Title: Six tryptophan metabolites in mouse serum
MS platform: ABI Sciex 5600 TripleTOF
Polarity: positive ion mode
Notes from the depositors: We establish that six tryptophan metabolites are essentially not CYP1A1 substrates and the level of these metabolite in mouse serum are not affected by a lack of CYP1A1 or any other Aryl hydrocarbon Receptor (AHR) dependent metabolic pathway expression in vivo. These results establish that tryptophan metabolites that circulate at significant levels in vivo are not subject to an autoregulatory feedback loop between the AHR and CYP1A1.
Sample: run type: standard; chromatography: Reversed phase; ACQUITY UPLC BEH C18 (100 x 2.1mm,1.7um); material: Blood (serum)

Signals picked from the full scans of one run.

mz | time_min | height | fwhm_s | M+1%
437.2781 | 13.17 | 8.6e2 | 28 | -
889.5253 | 13.17 | 8.1e2 | 26 | -
806.5688 | 13.17 | 8.0e2 | 13 | -
604.5368 | 13.17 | 5.7e2 | 31 | -
849.0612 | 13.17 | 5.2e2 | 26 | -
100.9560 | 13.17 | 4.8e2 | 54 | -
391.2840 | 13.21 | 9.2e2 | 88 | -
801.6121 | 13.21 | 8.8e2 | 18 | -
435.7684 | 13.21 | 8.2e2 | 34 | -
392.2255 | 13.21 | 4.0e2 | 18 | -
745.5472 | 13.30 | 9.6e2 | 18 | -
249.1848 | 13.30 | 9.5e2 | 21 | -
830.0674 | 13.30 | 8.7e2 | 21 | 114
826.6083 | 13.30 | 7.9e2 | 23 | -
126.9604 | 13.30 | 7.9e2 | 85 | -
98.9604 | 13.30 | 7.1e2 | 47 | -
371.3184 | 13.30 | 6.2e2 | 23 | -
363.1839 | 13.30 | 5.7e2 | 18 | -
628.5347 | 13.34 | 7.1e2 | 16 | -
85.9404 | 13.34 | 4.3e2 | 49 | -
385.1700 | 13.38 | 9.1e2 | 44 | -
866.5386 | 13.38 | 8.7e2 | 73 | -
108.0802 | 13.38 | 6.9e2 | 16 | -
423.7618 | 13.43 | 9.5e2 | 44 | -
425.7823 | 13.43 | 7.8e2 | 16 | -
829.0689 | 13.43 | 7.6e2 | 52 | -
341.1743 | 13.47 | 9.1e2 | 16 | -
182.9618 | 13.47 | 6.7e2 | 36 | -
526.3806 | 13.51 | 9.3e2 | 16 | -
718.5377 | 13.51 | 8.3e2 | 39 | -
363.1626 | 13.51 | 7.3e2 | 23 | -
90.5063 | 13.51 | 4.1e2 | 31 | -
413.7779 | 13.56 | 9.5e2 | 41 | -
817.0677 | 13.56 | 9.5e2 | 36 | -
389.2542 | 13.56 | 4.4e2 | 16 | -
424.2640 | 13.60 | 7.3e2 | 26 | -
84.9940 | 13.60 | 6.9e2 | 75 | -
384.3250 | 13.64 | 9.3e2 | 47 | -
250.1793 | 13.64 | 7.1e2 | 21 | -
143.9587 | 13.73 | 9.9e2 | 26 | -
